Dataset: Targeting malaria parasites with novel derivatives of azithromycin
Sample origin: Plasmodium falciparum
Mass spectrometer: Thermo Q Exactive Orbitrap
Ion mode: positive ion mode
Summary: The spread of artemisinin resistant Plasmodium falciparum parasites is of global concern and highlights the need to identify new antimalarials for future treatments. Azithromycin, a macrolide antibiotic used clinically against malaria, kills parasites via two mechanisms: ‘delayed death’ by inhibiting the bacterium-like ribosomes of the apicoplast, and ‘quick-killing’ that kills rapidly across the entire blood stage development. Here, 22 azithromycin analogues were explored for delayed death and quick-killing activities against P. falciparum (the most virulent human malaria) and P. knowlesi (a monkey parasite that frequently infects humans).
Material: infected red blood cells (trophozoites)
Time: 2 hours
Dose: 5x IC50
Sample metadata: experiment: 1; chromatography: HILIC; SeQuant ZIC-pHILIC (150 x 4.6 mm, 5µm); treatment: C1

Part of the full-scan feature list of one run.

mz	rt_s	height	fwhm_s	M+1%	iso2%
230.113	807	4.5e6	15	9	1
559.158	810	2.4e5	11	-	-
348.070	813	3.4e6	15	12	-
246.181	813	1.1e6	20	13	-
461.272	813	1.0e6	11	23	5
382.205	813	3.2e5	10	-	-
792.061	813	2.2e5	11	30	-
483.254	813	2.1e5	7	28	-
360.224	815	1.2e6	12	17	-
170.058	815	6.6e5	12	-	-
675.106	817	5.1e5	11	24	-
1028.644	817	2.4e5	10	39	-
708.079	818	1.2e6	16	-	-
697.088	818	6.4e5	12	56	-
936.444	818	2.1e5	10	51	-
332.562	819	2.6e7	12	26	-
212.095	819	2.1e7	55	-	-
542.069	819	3.0e6	12	19	5
123.055	819	1.1e6	12	-	-
149.023	819	8.9e5	95	-	-
136.062	819	4.8e5	14	-	-
166.050	819	2.9e5	46	-	-
1017.653	819	2.4e5	8	82	-
664.116	820	1.4e7	12	26	6
686.097	820	2.2e6	14	27	6
214.091	820	9.5e5	46	10	-
524.058	820	6.3e5	13	20	-
686.599	820	3.6e5	12	-	-
675.607	820	3.1e5	10	-	-
1050.626	820	2.8e5	8	63	-
1029.147	820	2.6e5	9	-	-
1039.633	820	2.3e5	10	80	-
708.580	821	3.3e5	14	-	-
936.778	821	2.4e5	10	90	-
343.552	822	9.5e5	7	32	-
428.035	822	5.4e5	12	12	-
564.049	822	3.2e5	12	21	-
167.034	822	2.8e5	43	-	-
338.182	822	5.0e5	13	19	-
205.068	822	3.3e5	14	-	-
737.059	823	2.3e5	15	62	-
766.037	824	4.2e5	12	58	-
183.086	826	3.1e5	11	5	-
233.113	828	3.8e5	15	-	-
258.110	833	2.3e6	16	9	-
344.066	837	5.0e5	14	11	-
473.120	837	4.1e5	15	18	4
362.076	837	2.5e5	12	12	-
237.063	837	2.3e5	12	16	-
112.051	837	2.2e5	13	-	-
198.089	840	2.1e5	16	-	-
247.092	842	3.3e5	14	12	-
436.745	844	2.9e5	22	-	-
132.066	847	1.5e6	15	-	-
251.069	851	2.7e5	12	8	-
717.060	853	1.1e6	26	-	-
198.097	853	1.1e6	15	7	-
1194.091	853	2.9e5	20	25	80
719.058	854	5.1e5	25	-	-
277.103	854	2.8e5	13	9	-
707.074	854	2.8e5	24	-	-
308.091	855	2.8e7	14	12	4
711.069	855	2.0e6	25	10	109
132.077	855	6.0e5	14	-	-
1192.093	855	2.3e5	22	38	-
715.063	856	1.9e6	26	8	-
709.072	856	9.6e5	26	-	-
330.073	857	2.7e5	13	18	-
179.048	857	2.3e5	13	-	-
308.054	857	2.1e5	14	-	-
120.066	861	2.0e6	14	5	-
184.087	862	2.1e5	13	-	-
233.077	865	2.9e5	14	-	-
184.073	866	5.0e7	14	5	1
262.050	867	4.0e5	17	13	-
184.105	868	2.6e5	14	-	-
90.055	869	2.3e5	9	-	-
113.000	871	2.3e5	8	-	-
263.087	872	1.5e6	9	13	-
306.129	872	9.4e5	9	16	-
230.066	872	2.7e5	9	-	-
134.045	872	2.1e5	11	-	-
249.108	874	5.2e6	10	10	2
150.064	875	2.6e5	13	-	-
148.048	875	2.5e5	15	-	-
167.034	875	2.4e5	14	-	-
148.040	876	2.3e5	9	-	-
335.064	877	3.4e5	14	-	-
156.077	878	3.7e6	82	7	-
430.229	878	9.6e5	9	24	3
102.055	878	5.6e5	14	-	-
330.073	878	2.7e5	31	20	-
148.060	879	3.5e7	14	6	-
215.618	879	1.9e6	11	20	-
384.115	879	7.1e5	9	17	-
271.090	879	4.0e5	10	-	-
276.155	880	4.2e5	11	17	-
170.042	881	2.1e6	13	6	-
317.095	881	5.5e5	9	11	-
361.059	881	3.4e5	12	9	-
186.016	881	3.2e5	12	-	-
295.113	881	3.1e5	9	-	-
316.150	882	4.6e5	14	20	-
339.077	882	4.0e5	11	-	-
276.728	883	3.8e5	208	-	-
192.024	884	5.3e5	15	-	-
234.077	885	3.8e5	52	-	-
331.254	885	2.8e5	71	-	-
203.053	888	4.7e5	12	-	-
147.067	888	2.8e5	15	-	-
130.050	889	1.3e7	19	5	1
148.073	889	3.4e5	26	-	-
147.076	890	4.5e7	15	6	-
169.058	890	1.1e6	13	6	-
185.032	892	4.9e5	13	5	10
149.080	893	2.8e5	15	-	-
341.764	895	2.7e5	618	-	-
178.009	897	4.1e5	15	-	-
302.134	898	8.4e5	22	15	-
245.061	899	8.8e5	13	3	-
453.845	899	2.7e5	363	-	-
156.027	900	8.9e5	13	8	-
489.115	900	7.9e5	14	16	3
511.097	900	3.1e5	11	17	-
134.045	901	2.0e6	14	5	-
415.230	901	3.0e5	15	26	-
104.071	902	6.9e6	15	-	-
87.044	902	6.6e5	15	5	-
86.060	904	3.0e5	15	-	-
105.074	905	3.3e5	15	11	-
315.158	905	3.1e5	16	-	-
336.048	907	3.2e5	15	-	-
155.043	910	1.4e6	14	5	-
456.200	910	2.3e5	17	21	-
177.025	910	2.2e5	15	-	-
245.113	912	1.1e7	16	12	2
133.061	913	3.7e6	14	4	-
244.165	913	2.0e6	25	12	1
171.017	913	1.3e6	18	5	7
288.155	913	2.2e5	24	18	-
608.089	915	2.9e5	13	21	-
248.160	925	2.7e5	15	-	-
428.036	928	8.3e5	17	-	-
231.097	932	1.3e7	16	10	1
191.066	934	4.6e5	13	8	-
229.022	935	4.7e5	12	13	-
341.193	935	3.4e5	32	21	-
179.982	938	3.0e5	17	-	-
142.026	940	6.4e5	17	2	-
250.051	941	9.3e5	31	9	-
359.156	941	5.1e5	18	-	-
106.050	942	5.2e5	19	-	-
284.171	947	1.6e6	13	13	2
485.199	948	4.6e6	14	21	4
308.091	952	1.1e6	38	12	5
235.092	952	2.7e5	8	-	-
196.961	961	3.2e6	11	-	-
98.984	961	1.6e6	13	-	-
116.011	961	1.2e6	10	-	-
294.937	961	2.7e5	11	-	-
392.914	961	2.3e5	11	-	-
319.072	962	4.6e5	14	11	-
447.068	972	3.9e5	12	13	4
251.629	983	5.5e5	12	26	-
262.139	983	4.3e5	14	11	-
174.896	991	5.1e5	79	-	-
399.144	994	3.9e5	46	19	7
156.077	995	1.9e6	128	6	-
102.128	995	3.5e5	42	-	-
284.171	998	5.3e5	44	14	-
310.829	1000	2.6e5	50	-	-
212.852	1009	2.3e5	59	-	-
372.545	1020	4.7e5	15	25	-
744.082	1020	3.0e5	18	31	-
219.026	1021	1.1e6	14	9	7
250.051	1021	7.0e5	67	-	-
198.097	1021	3.9e5	15	-	-
374.155	1032	1.0e6	15	16	3
215.006	1038	2.4e5	13	-	-
177.050	1039	3.4e5	12	5	-
242.642	1044	2.2e5	18	31	-
613.158	1050	4.4e5	14	28	16
307.083	1050	2.6e5	14	31	-
321.700	1114	2.4e5	30	37	-
308.091	1120	5.3e5	64	-	-
508.003	1135	2.9e5	126	15	-
131.118	1185	6.4e5	27	-	-
179.128	1240	2.2e5	15	20	-
357.249	1241	4.3e5	14	18	-
309.165	1260	8.5e5	26	14	2
203.150	1278	4.6e5	17	-	-
189.160	1282	2.3e6	13	10	1
133.097	1322	4.5e5	14	6	-
169.095	1359	4.6e5	19	8	-
147.113	1360	4.7e6	16	6	-
130.086	1360	8.0e5	16	7	-
175.119	1446	4.7e6	28	7	-
212.095	1652	8.1e6	29	8	1
199.169	1656	9.1e5	22	-	-
324.216	1656	2.2e5	22	-	-
279.159	1657	2.7e6	25	20	-
217.180	1657	6.6e5	19	15	-
214.091	1657	4.8e5	26	-	-
116.107	1657	4.6e5	20	-	-
349.265	1657	3.9e5	22	65	-
129.127	1657	3.2e5	15	-	-
194.118	1657	2.1e5	20	-	-
234.077	1658	7.1e5	23	-	-
223.096	1658	3.2e5	32	-	-
149.023	1659	1.1e6	29	9	-
327.008	1659	6.3e5	19	-	-
226.180	1659	4.0e5	20	-	-
432.885	1660	2.7e5	14	-	-
449.912	1660	2.5e5	15	-	-
194.154	1660	2.1e5	20	-	-
209.165	1660	6.5e5	32	-	-
329.005	1660	6.1e5	20	-	-
304.248	1660	5.0e5	18	25	-
230.248	1660	4.5e5	17	-	-
111.117	1660	3.2e5	14	-	-
331.001	1660	2.5e5	14	-	-
428.890	1660	2.1e5	18	-	-
192.138	1661	1.9e6	26	17	-
276.196	1661	1.5e6	20	19	-
497.337	1661	7.9e5	18	-	-
393.311	1661	7.3e5	25	-	-
243.206	1661	3.8e5	17	-	-
172.133	1661	2.9e5	17	-	-
397.284	1661	2.3e5	9	-	-
171.113	1661	2.2e5	16	-	-
445.917	1661	2.2e5	10	-	-
229.191	1661	2.1e5	18	-	-
430.887	1662	3.6e5	17	-	-
249.185	1662	2.6e5	27	-	-
214.180	1663	2.5e5	11	-	-
383.217	1664	4.2e5	13	-	-
114.091	1664	4.1e5	20	-	-
215.175	1664	3.8e5	11	-	-
447.916	1664	3.4e5	13	-	-
205.086	1664	3.1e5	16	-	-
234.133	1666	2.4e6	31	13	-
158.154	1666	9.9e5	30	-	-
249.206	1666	4.4e5	22	-	-
744.559	1666	2.2e5	7	-	-
498.402	1667	7.3e5	33	-	-
738.623	1667	6.9e5	19	44	-
218.110	1667	4.1e5	28	-	-
142.123	1667	3.2e5	17	-	-
498.341	1667	2.8e5	16	-	-
173.081	1667	2.4e5	36	-	-
356.279	1667	2.3e5	6	-	-
313.143	1668	5.0e5	19	-	-
462.350	1668	4.9e5	22	-	-
144.138	1669	4.7e6	22	9	-
272.233	1669	5.4e5	30	-	-
130.123	1669	3.8e5	17	-	-
764.639	1669	3.1e5	8	-	-
566.428	1669	2.6e5	6	-	-
204.171	1669	2.4e5	6	-	-
228.179	1670	8.0e6	43	-	-
217.107	1670	3.9e6	32	-	-
227.152	1670	4.5e5	29	-	-
191.164	1670	3.4e5	9	-	-
340.717	1671	3.7e5	12	-	-
187.144	1671	3.3e5	14	-	-
400.244	1672	4.9e5	19	-	-
340.423	1672	3.3e5	8	-	-
363.289	1672	2.7e5	12	-	-
229.181	1673	8.0e5	37	-	-
725.573	1673	2.8e5	15	-	-
231.185	1673	8.0e5	17	-	-
172.170	1674	1.2e6	17	11	-
453.343	1675	1.7e8	34	28	4
227.175	1675	6.2e7	42	-	-
470.370	1675	4.0e7	32	28	-
476.328	1675	1.5e6	28	19	-
698.544	1675	1.3e6	27	13	-
340.191	1675	8.5e5	10	-	-
724.569	1675	6.6e5	22	-	-
679.632	1675	5.9e5	14	-	-
453.089	1675	3.3e5	27	-	-
340.225	1676	9.8e5	30	-	-
352.252	1676	5.5e5	26	-	-
619.479	1676	3.3e5	19	-	-
499.402	1676	2.6e5	17	-	-
113.334	1677	5.1e5	33	-	-
464.837	1677	3.2e5	7	-	-
472.376	1678	2.0e6	30	-	-
454.849	1678	3.4e5	8	-	-
566.930	1678	3.2e5	10	-	-
462.851	1678	3.1e5	8	-	-
475.325	1679	3.6e6	29	-	-
277.229	1679	7.7e5	30	-	-
452.359	1679	3.3e5	29	-	-
310.242	1679	2.9e5	7	-	-
340.294	1680	6.5e5	15	-	-
340.302	1681	1.1e6	32	42	-
227.677	1681	8.8e5	25	-	-
340.203	1681	5.0e5	23	-	-
227.199	1681	4.4e5	41	-	-
362.742	1681	3.7e5	9	-	-
453.587	1681	2.4e5	7	-	-
453.429	1682	5.8e5	9	-	-
340.315	1682	5.8e5	29	-	-
340.760	1683	6.9e7	34	24	-
681.517	1683	6.6e6	29	-	-
276.728	1683	1.8e6	44	-	-
464.334	1683	5.5e5	22	-	-
453.277	1684	1.2e6	34	-	-
340.216	1684	1.1e6	33	51	-
85.064	1684	4.6e5	33	-	-
679.390	1684	4.1e5	8	-	-
351.751	1684	2.1e6	27	-	-
362.789	1684	3.9e5	27	-	-
100.112	1685	5.5e5	34	-	-
473.379	1685	3.1e5	20	-	-
453.240	1686	6.0e5	12	-	-
410.326	1686	5.3e5	6	-	-
435.332	1686	4.3e5	15	-	-
461.855	1686	4.0e5	12	-	-
679.510	1687	6.7e7	29	41	-
696.537	1687	1.2e7	28	44	-
453.845	1687	3.8e6	31	-	-
682.518	1687	1.1e6	29	14	-
462.354	1687	5.2e5	3	33	-
340.259	1688	1.7e8	34	-	-
701.493	1688	6.3e6	23	49	12
341.764	1688	2.9e6	32	21	-
331.254	1689	1.5e6	41	59	-
725.572	1689	3.0e5	8	-	-
362.241	1690	6.2e5	27	-	-
454.848	1690	3.5e5	8	-	-
143.118	1690	3.2e5	11	-	-
351.250	1691	4.2e6	27	-	-
343.305	1691	6.1e5	25	-	-
340.328	1691	3.9e5	6	-	-
340.416	1692	3.4e5	14	-	-
227.132	1693	3.4e5	6	-	-
453.237	1695	2.4e5	4	-	-
462.354	1696	2.2e5	8	-	-
739.626	1697	2.5e5	17	-	-
231.124	1701	7.0e5	19	17	-
215.129	1710	7.5e5	24	-	-
122.060	1711	3.8e5	20	8	-
121.072	1712	2.2e5	53	-	-
190.086	1739	2.9e5	44	-	-
151.032	1767	1.6e6	21	-	-
